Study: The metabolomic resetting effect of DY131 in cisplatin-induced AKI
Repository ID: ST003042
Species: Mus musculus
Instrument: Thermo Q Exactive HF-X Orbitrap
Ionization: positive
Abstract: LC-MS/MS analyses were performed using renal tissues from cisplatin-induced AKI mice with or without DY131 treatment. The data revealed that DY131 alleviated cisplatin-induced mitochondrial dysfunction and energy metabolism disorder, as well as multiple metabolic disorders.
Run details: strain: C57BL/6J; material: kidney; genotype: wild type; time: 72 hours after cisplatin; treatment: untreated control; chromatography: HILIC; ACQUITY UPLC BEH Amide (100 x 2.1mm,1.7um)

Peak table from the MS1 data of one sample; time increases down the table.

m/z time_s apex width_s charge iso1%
378.8 336 1.6e5 5 - -
220.9 336 1.4e5 5 - -
586.8 336 1.3e5 5 - -
388.9 336 1.2e5 5 - -
124.0 336 8.1e4 19 - -
570.8 337 3.6e5 5 - -
826.8 337 3.6e5 4 - -
584.8 337 3.5e5 5 - -
112.9 337 2.7e5 7 - -
866.7 337 2.2e5 4 - -
964.7 337 2.2e5 5 - -
201.9 337 1.9e5 12 - -
670.8 337 1.4e5 5 - -
610.8 337 1.0e5 5 - -
316.9 338 3.2e5 7 - -
804.7 338 1.3e5 5 - -
706.7 338 1.2e5 5 - -
234.0 338 9.4e4 10 - -
82.0 338 7.4e4 7 - -
218.9 339 2.8e5 11 - -
330.8 339 2.5e5 8 - -
608.7 339 1.5e5 8 - -
156.0 340 3.6e5 4 - -
314.8 340 2.5e5 5 - -
140.1 340 1.0e5 6 - -
232.8 340 7.6e4 5 - -
226.1 340 4.2e4 4 - -
160.9 341 2.5e5 18 - -
246.1 341 1.3e5 3 - -
276.8 341 5.2e4 4 - -
246.9 342 1.6e5 3 - -
204.1 342 1.4e5 3 - -
251.0 342 3.7e4 5 - -
162.9 342 3.6e4 17 - -
115.0 343 3.3e5 5 - -
211.1 343 1.5e5 12 - -
215.1 343 1.3e5 8 - -
214.1 343 5.6e4 20 - -
279.1 343 5.5e4 7 - -
244.2 343 5.3e4 8 - -
169.1 344 1.6e5 5 - -
285.2 344 1.2e5 4 - -
191.1 344 4.6e4 4 - -
277.1 344 2.7e4 5 - -
167.1 345 1.1e5 12 - -
164.0 345 3.3e4 4 - -
265.2 345 2.4e4 7 - -
228.2 345 1.7e4 6 - -
200.0 345 1.3e4 4 - -
165.0 345 3.1e5 19 - -
218.1 345 2.1e5 4 - -
289.2 345 8.7e4 5 - -
176.1 345 3.2e4 4 - -
241.0 346 3.0e4 25 - -
208.2 347 1.7e5 12 1 16
145.1 347 7.3e4 24 - -
317.1 347 3.2e4 8 - -
229.2 348 2.6e5 7 - -
197.1 348 2.6e5 6 - -
131.1 348 2.1e5 5 - -
225.2 348 7.2e4 9 - -
150.1 348 4.5e4 28 - -
253.2 348 2.7e4 7 - -
201.0 348 2.5e4 26 - -
212.9 348 2.0e4 10 - -
217.1 349 2.4e5 4 - -
171.1 349 1.0e5 31 - -
388.2 349 6.2e4 4 - -
261.1 349 2.2e4 4 - -
259.1 349 2.1e4 9 - -
266.1 349 1.6e4 6 - -
268.0 350 1.9e5 4 1 30
166.1 350 9.1e4 8 - -
177.1 350 6.3e4 4 - -
193.1 350 2.1e4 15 - -
196.1 351 3.3e4 5 - -
84.1 352 3.2e5 6 - -
159.2 352 1.5e5 4 - -
257.1 352 9.8e4 5 - -
419.3 352 2.2e4 23 - -
222.1 353 3.5e5 31 - -
169.3 353 2.3e5 4 - -
430.1 353 3.4e4 8 - -
297.1 353 3.2e4 5 - -
457.2 353 2.0e4 7 - -
200.1 354 2.1e5 5 - -
228.1 354 1.9e5 5 - -
267.1 354 8.4e4 6 - -
113.1 354 6.5e4 18 - -
274.2 354 4.8e4 11 - -
139.1 354 4.0e4 27 - -
146.1 355 2.1e5 10 - -
100.1 355 1.6e5 28 - -
124.1 355 8.6e4 5 - -
234.1 355 3.9e4 15 - -
312.1 355 3.6e4 13 - -
79.0 355 1.9e4 20 - -
264.1 355 1.1e4 10 - -
72.1 355 9.2e3 15 - -
168.1 356 1.0e5 11 - -
